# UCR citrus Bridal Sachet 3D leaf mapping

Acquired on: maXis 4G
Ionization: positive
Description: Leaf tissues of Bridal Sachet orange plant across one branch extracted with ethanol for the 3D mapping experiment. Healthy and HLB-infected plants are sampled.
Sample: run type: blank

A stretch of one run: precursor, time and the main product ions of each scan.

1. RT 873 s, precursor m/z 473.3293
89.059 (I=1.000)
408.753 (I=0.863)
465.317 (I=0.816)
121.064 (I=0.637)
133.085 (I=0.595)
467.294 (I=0.595)
177.110 (I=0.576)
359.208 (I=0.571)
464.816 (I=0.509)
277.213 (I=0.443)
459.282 (I=0.420)
113.130 (I=0.392)
165.093 (I=0.382)
209.119 (I=0.382)
411.231 (I=0.359)
471.327 (I=0.354)
221.138 (I=0.349)
232.148 (I=0.311)
210.116 (I=0.297)
467.790 (I=0.297)
305.152 (I=0.288)
199.131 (I=0.269)

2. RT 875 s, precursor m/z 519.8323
89.060 (I=1.000)
503.303 (I=0.747)
133.086 (I=0.640)
511.310 (I=0.490)
517.861 (I=0.410)
516.780 (I=0.402)
519.832 (I=0.368)
455.254 (I=0.356)
177.115 (I=0.345)
233.181 (I=0.341)
298.170 (I=0.318)
453.271 (I=0.314)
517.366 (I=0.306)
131.074 (I=0.303)
508.838 (I=0.295)
277.227 (I=0.280)
509.336 (I=0.238)
232.131 (I=0.226)
87.041 (I=0.215)
210.115 (I=0.211)
260.168 (I=0.203)
327.211 (I=0.203)

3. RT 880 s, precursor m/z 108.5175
98.014 (I=1.000)
106.011 (I=0.805)
97.005 (I=0.425)
87.003 (I=0.336)

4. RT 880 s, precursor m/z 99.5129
97.010 (I=1.000)
98.007 (I=0.349)
88.005 (I=0.165)
92.951 (I=0.039)
97.078 (I=0.038)
89.009 (I=0.035)

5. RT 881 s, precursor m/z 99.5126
97.010 (I=1.000)
98.006 (I=0.159)
88.007 (I=0.095)
74.938 (I=0.030)
79.017 (I=0.024)
92.949 (I=0.021)

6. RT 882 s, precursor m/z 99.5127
97.010 (I=1.000)
98.007 (I=0.255)
88.005 (I=0.171)
87.005 (I=0.137)
96.008 (I=0.082)
88.024 (I=0.028)
89.003 (I=0.026)
78.995 (I=0.021)
94.940 (I=0.020)

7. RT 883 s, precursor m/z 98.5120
96.009 (I=1.000)
97.009 (I=0.583)
87.004 (I=0.473)
88.005 (I=0.107)
95.012 (I=0.040)
90.948 (I=0.028)

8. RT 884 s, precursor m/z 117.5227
94.944 (I=1.000)
102.004 (I=0.519)
110.958 (I=0.405)
75.924 (I=0.367)
112.959 (I=0.354)
92.948 (I=0.316)
102.941 (I=0.316)
106.942 (I=0.278)
93.937 (I=0.266)
76.932 (I=0.253)
85.009 (I=0.215)

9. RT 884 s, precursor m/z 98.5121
96.010 (I=1.000)
87.004 (I=0.729)
97.010 (I=0.263)
78.000 (I=0.059)
88.006 (I=0.044)
86.009 (I=0.034)
87.057 (I=0.021)

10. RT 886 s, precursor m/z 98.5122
96.009 (I=1.000)
87.004 (I=0.760)
97.010 (I=0.179)
95.012 (I=0.066)
86.005 (I=0.029)
88.024 (I=0.027)
90.946 (I=0.027)
88.005 (I=0.025)
88.950 (I=0.025)

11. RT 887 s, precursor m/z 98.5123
96.010 (I=1.000)
87.005 (I=0.854)
97.009 (I=0.126)
95.012 (I=0.054)
90.947 (I=0.049)
88.024 (I=0.022)
88.005 (I=0.021)
86.006 (I=0.020)

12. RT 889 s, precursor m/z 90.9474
88.024 (I=1.000)
79.021 (I=0.332)
87.004 (I=0.251)
77.998 (I=0.148)

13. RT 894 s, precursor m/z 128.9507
128.952 (I=1.000)
86.024 (I=0.522)
111.965 (I=0.522)
116.992 (I=0.507)
88.909 (I=0.448)
112.087 (I=0.403)
84.078 (I=0.388)
88.960 (I=0.343)
124.954 (I=0.313)
108.955 (I=0.299)
124.854 (I=0.284)
117.958 (I=0.269)
120.017 (I=0.224)
121.953 (I=0.224)

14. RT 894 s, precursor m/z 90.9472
87.004 (I=1.000)
88.022 (I=0.266)
90.946 (I=0.212)
87.029 (I=0.128)
88.001 (I=0.111)
79.017 (I=0.101)

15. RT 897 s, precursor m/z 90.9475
87.006 (I=1.000)
79.015 (I=0.166)
88.019 (I=0.124)
87.084 (I=0.088)
88.008 (I=0.074)
90.945 (I=0.069)

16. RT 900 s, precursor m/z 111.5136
87.005 (I=1.000)
96.010 (I=0.726)
97.009 (I=0.148)
90.949 (I=0.106)
105.013 (I=0.069)
106.014 (I=0.065)
97.095 (I=0.050)
99.014 (I=0.049)
108.957 (I=0.039)
99.950 (I=0.037)
96.034 (I=0.032)
107.013 (I=0.032)
78.106 (I=0.031)
109.938 (I=0.029)
88.004 (I=0.027)
86.008 (I=0.025)
94.013 (I=0.025)
98.019 (I=0.024)
100.008 (I=0.021)
101.946 (I=0.020)

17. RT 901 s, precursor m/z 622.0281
622.027 (I=1.000)
287.944 (I=0.103)
373.971 (I=0.101)
247.935 (I=0.100)
245.938 (I=0.099)
289.943 (I=0.096)
333.952 (I=0.076)
619.407 (I=0.070)
243.939 (I=0.068)
204.975 (I=0.065)
539.977 (I=0.062)
349.961 (I=0.059)
331.953 (I=0.057)
352.954 (I=0.056)
403.184 (I=0.056)
205.982 (I=0.053)
311.951 (I=0.052)
618.803 (I=0.052)
539.881 (I=0.049)
182.974 (I=0.048)
412.011 (I=0.048)
493.772 (I=0.047)

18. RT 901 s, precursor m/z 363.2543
149.023 (I=1.000)
361.254 (I=0.328)
250.086 (I=0.240)
252.053 (I=0.211)
91.052 (I=0.206)
171.103 (I=0.172)
321.032 (I=0.172)
277.215 (I=0.157)
130.046 (I=0.152)
158.078 (I=0.152)
251.135 (I=0.152)
317.191 (I=0.152)
231.110 (I=0.147)
176.060 (I=0.142)
196.064 (I=0.142)
342.859 (I=0.142)
115.079 (I=0.137)
275.196 (I=0.137)
303.099 (I=0.132)
213.931 (I=0.127)
262.977 (I=0.127)
107.084 (I=0.123)

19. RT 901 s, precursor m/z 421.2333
421.231 (I=1.000)
393.237 (I=0.185)
149.024 (I=0.179)
292.037 (I=0.162)
199.135 (I=0.152)
205.098 (I=0.139)
263.208 (I=0.139)
414.169 (I=0.136)
391.145 (I=0.132)
321.144 (I=0.122)
214.071 (I=0.119)
240.228 (I=0.119)
419.187 (I=0.119)
339.195 (I=0.116)
198.973 (I=0.109)
327.154 (I=0.109)
375.215 (I=0.109)
87.051 (I=0.106)
295.022 (I=0.106)
168.060 (I=0.103)
167.041 (I=0.099)
97.098 (I=0.096)
